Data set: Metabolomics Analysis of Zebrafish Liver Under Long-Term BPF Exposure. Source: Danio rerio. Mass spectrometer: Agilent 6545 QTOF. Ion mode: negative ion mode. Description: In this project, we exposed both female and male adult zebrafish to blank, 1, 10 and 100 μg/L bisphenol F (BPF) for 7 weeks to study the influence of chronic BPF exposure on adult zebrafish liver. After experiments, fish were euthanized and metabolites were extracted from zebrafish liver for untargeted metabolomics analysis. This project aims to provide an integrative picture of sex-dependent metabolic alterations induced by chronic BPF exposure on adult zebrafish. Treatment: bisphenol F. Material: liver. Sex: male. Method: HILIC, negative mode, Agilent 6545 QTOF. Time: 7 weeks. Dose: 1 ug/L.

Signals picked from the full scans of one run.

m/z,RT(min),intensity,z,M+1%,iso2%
264.9,8.25,1.2e3,-,-,-
167.0,8.27,2.1e3,-,-,-
252.9,8.27,1.2e3,-,-,-
79.0,8.27,9.1e2,-,-,-
89.0,8.29,2.6e3,-,-,-
116.9,8.30,1.0e3,-,-,-
175.0,8.34,3.6e2,-,-,-
173.0,8.35,1.8e3,-,-,-
77.0,8.37,4.2e2,-,-,-
96.0,8.43,4.1e2,-,-,-
115.1,8.47,3.6e2,-,-,-
188.9,8.50,3.4e2,-,-,-
101.0,8.60,4.6e3,-,-,-
91.0,8.60,1.6e3,-,-,-
611.1,8.62,4.9e2,-,-,-
198.9,8.70,1.2e3,-,-,-
162.9,8.70,4.8e2,-,-,-
117.0,8.72,1.5e4,-,-,-
73.0,8.72,4.9e3,-,-,-
182.9,8.72,1.3e3,-,-,-
236.9,8.72,4.4e2,-,-,-
75.0,8.72,3.9e2,-,-,-
161.0,8.73,5.1e3,-,-,-
154.9,8.73,7.6e2,-,-,-
138.9,8.77,1.3e3,-,-,-
220.9,8.77,6.8e2,-,-,-
204.9,8.80,4.6e2,-,-,-
101.0,8.85,9.7e3,-,-,-
145.0,8.85,2.0e3,-,-,-
167.0,8.85,1.0e3,-,-,-
123.0,8.87,1.8e3,-,-,-
85.0,8.87,3.4e2,-,-,-
188.9,8.90,4.0e2,-,-,-
579.0,8.95,7.3e2,-,-,-
115.1,9.03,3.7e2,-,-,-
145.1,9.10,6.5e2,-,-,-
91.0,9.11,1.6e3,-,-,-
194.9,9.18,7.1e2,-,-,-
91.0,9.20,1.5e3,-,-,-
173.1,9.20,4.8e2,-,-,-
133.0,9.26,5.9e2,-,-,-
320.1,9.35,5.7e2,-,-,-
91.0,9.45,1.5e3,-,-,-
97.0,9.58,3.5e2,-,-,-
77.0,9.88,5.8e2,-,-,-
232.9,9.91,4.0e2,-,-,-
96.0,10.03,5.8e2,-,-,-
154.9,10.08,6.4e2,-,-,-
115.1,10.18,3.9e2,-,-,-
173.0,10.31,2.8e3,-,-,-
97.0,10.49,4.4e2,-,-,-
174.0,10.87,3.6e2,-,-,-
293.2,10.94,3.7e2,-,-,-
97.0,11.29,4.0e2,-,-,-
115.1,12.25,3.8e2,-,-,-
97.0,13.84,1.4e3,-,-,-
191.0,13.91,1.3e3,-,-,-
175.0,13.92,4.7e3,-,-,-
234.9,13.97,3.5e2,-,-,-
156.9,14.01,6.9e2,-,-,-
133.0,15.43,3.5e2,-,-,-
96.0,15.96,3.6e2,-,-,-
293.2,16.00,5.0e2,-,-,-
173.0,16.01,3.1e3,1,12,-
337.9,16.01,2.9e3,-,-,-
283.3,16.01,5.4e2,-,-,-
77.0,16.01,4.0e2,-,-,-
249.0,16.03,4.7e4,-,-,-
85.0,16.03,3.4e2,-,-,-
119.0,16.08,3.9e4,-,-,-
966.0,16.08,6.2e3,1,17,-
196.0,16.83,3.6e2,-,-,-
119.0,16.91,1.4e4,-,-,-
103.0,17.38,3.8e2,-,-,-
119.0,17.46,1.3e4,-,-,-
119.0,17.58,1.3e4,-,-,-
119.0,17.78,1.2e4,-,-,-
491.0,17.85,3.4e2,-,-,-
119.0,17.88,1.3e4,-,-,-
119.0,18.06,1.2e4,-,-,-
445.0,18.31,4.3e2,-,-,-
119.0,18.38,1.2e4,-,-,-
85.0,18.56,3.7e2,-,-,-
119.0,18.63,1.3e4,-,-,-
119.0,18.83,1.3e4,-,-,-
281.0,18.95,3.7e2,-,-,-
119.0,19.00,1.2e4,-,-,-
119.0,19.16,1.2e4,-,-,-
119.0,19.42,1.2e4,-,-,-
103.0,19.55,3.6e2,-,-,-
85.0,19.58,3.7e2,-,-,-
119.0,19.88,1.2e4,-,-,-
246.0,19.88,3.8e2,-,-,-
85.0,20.33,3.6e2,-,-,-
119.0,20.37,1.2e4,-,-,-
119.0,20.65,1.2e4,-,-,-
119.0,20.75,1.2e4,-,-,-
119.0,20.88,1.1e4,-,-,-
119.0,20.95,1.2e4,-,-,-
119.0,21.12,1.2e4,-,-,-
95.0,21.15,3.6e2,-,-,-
119.0,21.20,1.2e4,-,-,-
103.0,21.35,3.6e2,-,-,-
445.0,21.40,4.3e2,-,-,-
119.0,21.70,1.3e4,-,-,-
85.0,21.83,4.4e2,-,-,-
95.0,21.90,3.4e2,-,-,-
119.0,21.95,1.2e4,-,-,-
85.0,22.30,4.5e2,-,-,-
119.0,22.59,1.2e4,-,-,-
119.0,22.85,1.2e4,-,-,-
85.0,23.02,3.7e2,-,-,-
119.0,23.14,1.2e4,-,-,-
119.0,23.29,1.2e4,-,-,-
119.0,23.49,1.2e4,-,-,-
103.0,23.50,4.2e2,-,-,-
119.0,23.57,1.2e4,-,-,-
119.0,23.82,1.2e4,-,-,-
